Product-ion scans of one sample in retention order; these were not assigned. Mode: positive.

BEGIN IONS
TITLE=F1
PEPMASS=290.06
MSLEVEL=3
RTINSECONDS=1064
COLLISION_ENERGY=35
129.0074 126
133.8820 56
144.9887 212
163.1554 93
165.1514 149
169.4620 81
181.0734 155
182.1104 198
214.3894 118
224.2343 136
226.2025 198
229.9716 145
242.1787 205
244.1550 180
254.0258 469
272.1616 999
END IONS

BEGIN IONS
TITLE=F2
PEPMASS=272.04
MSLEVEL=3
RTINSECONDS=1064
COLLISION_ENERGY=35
110.3153 582
122.9070 93
129.8150 111
163.8907 113
181.2023 129
189.9311 125
205.7816 243
218.2427 234
223.9324 56
225.9901 56
242.0556 663
253.9846 999
END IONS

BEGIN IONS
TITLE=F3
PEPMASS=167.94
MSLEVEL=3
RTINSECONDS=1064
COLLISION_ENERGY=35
109.9295 999
121.9853 77
125.3727 50
125.9934 618
126.9465 55
138.0155 170
140.0203 78
149.9973 378
END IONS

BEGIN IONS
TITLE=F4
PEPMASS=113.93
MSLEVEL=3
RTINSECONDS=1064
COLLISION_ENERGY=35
95.9388 999
END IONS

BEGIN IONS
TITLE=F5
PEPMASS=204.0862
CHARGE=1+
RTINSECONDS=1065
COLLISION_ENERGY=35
95.9702 129
114.0037 519
126.0285 236
126.9734 43
138.0371 207
143.9263 117
145.0421 47
150.0210 104
156.0645 215
167.9288 999
185.9987 413
END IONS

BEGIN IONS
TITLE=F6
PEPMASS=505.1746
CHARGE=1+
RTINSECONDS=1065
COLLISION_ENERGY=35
182.0324 90
258.8340 121
282.9853 169
289.0932 55
325.2198 219
342.3071 60
353.2177 343
364.1880 85
373.1523 384
445.2128 199
469.1463 62
476.2168 184
487.0341 999
488.3681 105
END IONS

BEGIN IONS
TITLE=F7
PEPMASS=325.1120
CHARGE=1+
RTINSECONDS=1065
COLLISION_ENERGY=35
164.9345 87
224.7921 40
229.1688 65
231.1320 45
233.2862 61
243.0747 89
248.9836 66
251.0036 39
254.8694 86
261.0644 112
271.0487 47
273.1138 249
281.0842 103
288.8923 199
290.9018 999
297.0607 39
299.2830 69
309.1515 539
END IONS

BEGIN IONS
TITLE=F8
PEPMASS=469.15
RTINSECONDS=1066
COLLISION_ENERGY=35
168.8147 40
189.1724 61
199.0275 46
261.1575 52
271.0541 198
289.0730 368
307.1838 445
324.9852 608
336.8865 43
345.3266 43
379.0587 144
409.2569 55
415.1876 181
433.0594 252
442.3065 76
451.1331 999
451.8044 62
460.2803 293
END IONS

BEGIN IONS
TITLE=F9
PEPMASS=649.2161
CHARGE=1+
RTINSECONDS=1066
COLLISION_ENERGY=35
266.0542 470
289.8383 887
325.0016 999
470.2739 379
487.2832 471
487.9993 218
631.4059 290
END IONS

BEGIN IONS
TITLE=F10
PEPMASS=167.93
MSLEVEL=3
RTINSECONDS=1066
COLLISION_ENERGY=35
109.9176 999
121.9868 34
126.0168 774
126.9102 79
137.9506 228
140.0835 57
150.0038 436
END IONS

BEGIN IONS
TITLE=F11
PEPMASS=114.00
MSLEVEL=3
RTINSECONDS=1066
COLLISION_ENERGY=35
95.8826 999
END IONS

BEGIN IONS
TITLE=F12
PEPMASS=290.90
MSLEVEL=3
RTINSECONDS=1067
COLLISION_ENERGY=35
181.0698 526
202.8922 999
227.2627 322
245.1027 254
255.3174 153
273.1704 997
END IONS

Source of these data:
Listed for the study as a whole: food metagenome, blank sample
Mass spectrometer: LTQ-FT (Thermo Fisher Scientific)
Run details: organism: food metagenome; food: Honey
Study: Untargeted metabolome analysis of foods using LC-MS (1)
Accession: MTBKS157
